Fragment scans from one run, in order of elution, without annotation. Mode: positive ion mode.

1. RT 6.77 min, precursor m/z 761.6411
759.575 3
759.149 22
578.520 3
497.343 4
496.338 3
185.075 34
184.959 8
184.863 5
184.850 3
184.073 100
125.000 10
86.098 4

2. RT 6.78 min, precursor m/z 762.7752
760.152 10
186.078 23
185.076 44
184.961 2
184.073 100
125.000 5
86.098 2

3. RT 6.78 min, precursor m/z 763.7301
761.147 5
187.081 2
186.078 24
185.077 39
184.074 100
125.000 2

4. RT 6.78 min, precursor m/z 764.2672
579.535 8
187.081 6
186.077 34
185.077 41
184.074 100
125.000 3

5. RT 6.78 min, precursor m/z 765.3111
763.595 100
761.604 4
580.534 8
579.531 12
188.083 2
187.080 7
186.077 24
185.077 23
184.073 55

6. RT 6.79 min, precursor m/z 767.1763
765.600 67
764.596 100
763.596 40
626.520 29
625.517 9
580.529 10
579.541 4
187.083 3
186.079 8
185.078 7
184.073 23

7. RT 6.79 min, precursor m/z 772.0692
767.587 17
767.547 14
766.575 4
765.600 15
764.598 29
763.598 8
762.586 5
761.589 37
760.584 39
724.502 4
723.495 8
626.520 22
625.527 5
600.505 4
599.505 5
580.538 4
185.076 4
184.073 100

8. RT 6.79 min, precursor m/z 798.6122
798.601 100
796.044 1
794.607 24
653.547 1
184.073 30

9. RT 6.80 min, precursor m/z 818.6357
798.602 100
794.606 7
760.586 40
184.073 35

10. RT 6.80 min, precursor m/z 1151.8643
860.617 100
783.571 5
782.571 7
761.591 4
760.586 11
184.073 20

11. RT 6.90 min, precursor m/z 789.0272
786.601 6
786.082 2
186.078 10
185.077 24
184.074 100
125.000 3

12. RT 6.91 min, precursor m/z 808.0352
789.609 29
788.606 100
787.604 64
786.600 43
749.510 8
625.512 6
186.077 6
185.076 16
184.073 92
124.999 2

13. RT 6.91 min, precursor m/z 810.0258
808.005 20
526.329 2
524.371 6
185.167 4
185.067 5
184.960 6
184.864 3
184.851 3
184.073 100
125.000 7
86.098 3

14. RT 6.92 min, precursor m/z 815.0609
812.603 4
810.596 3
786.597 3
187.081 5
186.077 29
185.077 38
184.073 100
125.000 3

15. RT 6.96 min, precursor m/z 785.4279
774.601 27
185.076 3
184.073 100

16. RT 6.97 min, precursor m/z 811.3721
809.005 12
185.076 25
184.961 4
184.073 100
125.000 5
86.097 2

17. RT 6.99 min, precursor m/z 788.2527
786.081 6
785.075 2
186.078 11
185.076 34
184.073 100
125.000 5
86.098 2

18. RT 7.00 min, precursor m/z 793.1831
788.606 100
787.602 22
786.601 2
652.538 48
651.533 15
186.078 10
185.076 31
184.073 83
125.000 3

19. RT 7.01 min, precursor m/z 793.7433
788.608 4
786.602 3
760.590 2
653.545 9
652.537 100
651.533 12
608.569 2
184.072 20

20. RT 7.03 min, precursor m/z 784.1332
782.063 2
738.540 29
597.517 4
378.274 6
361.272 9
185.076 6
184.072 100
124.999 3

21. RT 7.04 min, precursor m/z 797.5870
789.606 2
788.601 3
787.602 17
786.598 91
784.581 100
783.573 13
750.515 2
749.507 12
656.561 3
628.537 6
627.542 2
625.515 7
603.527 2
502.323 3
185.075 4
184.072 100
124.999 2

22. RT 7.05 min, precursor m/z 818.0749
812.609 100
760.580 3
677.548 5
506.358 2
186.077 2
185.076 6
184.073 81
124.999 2

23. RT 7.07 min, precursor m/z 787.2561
785.082 11
627.533 3
524.369 2
185.076 21
184.961 4
184.073 100
125.000 7
86.097 3

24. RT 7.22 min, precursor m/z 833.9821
814.617 5
813.616 23
812.612 100
775.521 19
774.507 2
746.606 3
651.530 14
629.547 4
524.371 2
184.073 90
124.999 3

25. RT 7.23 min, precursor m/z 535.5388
517.520 19
505.516 6
283.282 13
282.279 13
271.281 2
270.280 3
265.271 100
264.268 91
253.272 8
252.269 9

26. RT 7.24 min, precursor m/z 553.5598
535.527 100
517.517 11
505.517 3
283.283 6
282.279 5
265.272 43
264.269 41
253.272 3
252.268 4

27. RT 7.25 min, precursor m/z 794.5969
794.597 100
785.653 8
653.551 39
184.073 20

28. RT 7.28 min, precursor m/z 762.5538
760.160 13
510.355 4
492.345 2
185.167 2
185.069 3
184.961 6
184.851 2
184.073 100
125.000 6
86.098 3

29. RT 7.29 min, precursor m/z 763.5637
761.158 9
185.076 27
184.073 100
125.000 4

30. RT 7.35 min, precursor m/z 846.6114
788.616 100
778.570 11
637.553 26
184.073 15

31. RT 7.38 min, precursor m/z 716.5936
716.595 84
694.539 11
634.541 8
617.514 8
608.320 3
599.506 8
579.534 100
575.508 2
407.252 3
339.288 3
339.215 2
337.275 7
184.073 36

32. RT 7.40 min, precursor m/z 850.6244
850.633 100
822.635 51
811.671 3
811.609 1
810.605 1
763.603 1
184.073 27

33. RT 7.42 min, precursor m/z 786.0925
784.094 2
754.572 2
613.554 8
185.076 3
184.073 100
124.999 2

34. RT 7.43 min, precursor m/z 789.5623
787.090 14
525.373 2
185.075 29
184.960 5
184.073 100
125.000 6
86.097 2

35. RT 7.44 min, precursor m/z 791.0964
788.091 2
186.077 11
185.076 26
184.073 100
125.000 3

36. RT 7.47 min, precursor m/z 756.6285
738.624 86
615.564 100
614.559 10
613.555 7
594.582 5
576.571 39
560.578 2
558.560 10
264.268 19
236.237 7
184.073 3
149.023 3

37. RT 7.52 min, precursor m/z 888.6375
888.645 100
826.630 88
788.614 4
767.500 3
184.073 22

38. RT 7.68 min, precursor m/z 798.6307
798.635 100
780.660 10
766.582 15
766.522 1
756.588 1
739.525 1
657.581 7
625.515 1
618.607 3
617.607 1
615.573 2
600.591 1
406.308 1
391.286 2
361.273 1
251.256 1
250.251 1
184.073 18

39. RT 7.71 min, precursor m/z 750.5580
750.557 100
721.507 83
660.550 2
580.535 4
88.112 13

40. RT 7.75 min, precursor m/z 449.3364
449.337 18
436.343 33
436.295 2
436.258 4
429.372 100
391.320 4
391.287 18
383.339 6
279.159 5
217.175 5
167.035 5
165.092 3
160.943 5
149.023 16
59.062 69

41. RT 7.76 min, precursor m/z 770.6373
752.639 100
711.532 11
664.588 14
664.456 77
629.580 16
608.593 5
608.393 28
590.586 50
574.596 5
572.576 11
552.335 20
551.331 9
496.268 26
495.261 11
440.208 6
439.206 7
250.252 25
184.073 8

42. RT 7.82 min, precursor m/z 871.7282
871.737 10
813.684 100
813.620 2
795.672 3
184.074 45

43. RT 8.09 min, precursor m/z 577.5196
577.513 100
436.338 46
429.369 29
429.315 4
391.284 42
369.343 11
323.286 3
310.020 4
279.148 6
265.249 5
167.030 4
165.087 3
149.024 26
121.102 2

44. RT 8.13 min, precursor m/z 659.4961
659.499 59
621.605 7
621.542 4
603.590 55
603.528 4
585.587 5
585.559 2
573.576 3
550.626 100
339.290 7
281.277 2
280.264 3
265.271 5
264.268 5
263.253 9
262.254 13
237.238 2

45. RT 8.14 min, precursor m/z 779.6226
779.628 97
762.497 6
744.629 9
719.520 12
679.647 32
679.600 47
679.480 6
679.362 5
666.607 100
663.480 7
659.525 6
659.496 20
603.586 9
550.630 10
380.279 5
369.356 6
339.295 5
59.064 10

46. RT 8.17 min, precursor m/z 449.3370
449.339 41
349.313 3
337.212 4
149.021 2
59.083 3
59.062 100

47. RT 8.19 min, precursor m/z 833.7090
823.664 100
798.680 3
780.667 9
774.506 3
764.589 31
682.618 3
650.520 3
640.600 16
618.616 5
184.073 7

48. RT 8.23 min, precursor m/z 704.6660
704.666 15
669.544 3
668.685 2
668.641 13
668.593 100
664.592 11
664.457 3
650.636 10
647.561 3
629.552 18
370.355 3
367.321 5
365.302 2
59.063 2

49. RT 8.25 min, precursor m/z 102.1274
102.129 100
60.083 37
60.047 55
58.067 1

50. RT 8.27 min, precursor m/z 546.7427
529.453 10
492.456 24
492.439 88
492.404 46
475.421 51
475.330 19
475.299 82
436.389 13
436.338 100
419.359 33
419.235 20
413.265 77
391.295 27
391.282 50
363.163 47
307.110 32
251.052 30
149.058 33

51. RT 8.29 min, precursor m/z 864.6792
852.681 100
850.673 28
826.675 4
805.582 3
782.559 2
681.567 2
184.073 16

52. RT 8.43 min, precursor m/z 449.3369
449.338 35
427.266 6
413.268 73
391.278 3
301.142 7
216.982 2
59.063 100

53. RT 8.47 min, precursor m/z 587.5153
587.512 9
429.372 100
429.309 2
429.239 14
401.351 2
205.121 4
191.105 6
179.107 2
177.087 4
165.091 28
163.111 3
59.063 7

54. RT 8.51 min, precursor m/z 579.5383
478.388 100
478.321 9
436.338 26
391.283 26
355.223 5
284.295 6
149.037 3
149.023 7
95.087 2
71.086 3

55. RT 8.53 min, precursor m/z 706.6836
706.681 100
704.413 1
680.660 26
680.433 1
676.621 5
670.611 6
663.456 4
662.648 1
648.620 1
647.547 1
630.619 3
607.396 2
604.594 1
551.329 1
495.265 1
264.269 1
59.062 18

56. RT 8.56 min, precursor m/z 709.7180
709.715 31
666.604 36
649.572 8
645.599 24
645.547 5
631.561 100
622.610 4
604.602 7
367.320 40
339.288 46
293.288 2
264.268 3
88.112 16
59.064 2

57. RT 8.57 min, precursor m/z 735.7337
735.730 100
709.713 31
709.577 7
709.513 3
666.605 18
649.569 4
648.630 10
645.605 14
645.541 5
631.562 37
630.615 18
622.612 4
604.600 12
367.318 13
339.289 13
282.278 4
264.268 8
88.112 37

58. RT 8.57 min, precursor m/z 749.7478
749.748 33
735.731 100
735.691 14
735.568 39
735.436 10
733.363 6
709.747 5
709.709 26
666.596 10
649.559 7
645.587 6
645.542 6
631.566 33
630.617 55
604.604 6
264.268 15
184.074 10
102.126 12

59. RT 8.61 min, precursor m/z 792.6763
792.667 36
763.630 100
746.618 3
727.560 19
493.392 5
369.349 2
184.073 7
88.112 5

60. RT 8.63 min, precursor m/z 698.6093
698.599 58
663.575 9
391.284 14
369.350 70
295.225 7
279.159 5
277.215 2
209.081 2
167.032 6
161.131 3
149.134 3
149.023 100
147.114 3

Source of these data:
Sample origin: Mus musculus
Treatment: maternal Western high-fat diet, no BPA
Time: 10 months
Material: plasma
Data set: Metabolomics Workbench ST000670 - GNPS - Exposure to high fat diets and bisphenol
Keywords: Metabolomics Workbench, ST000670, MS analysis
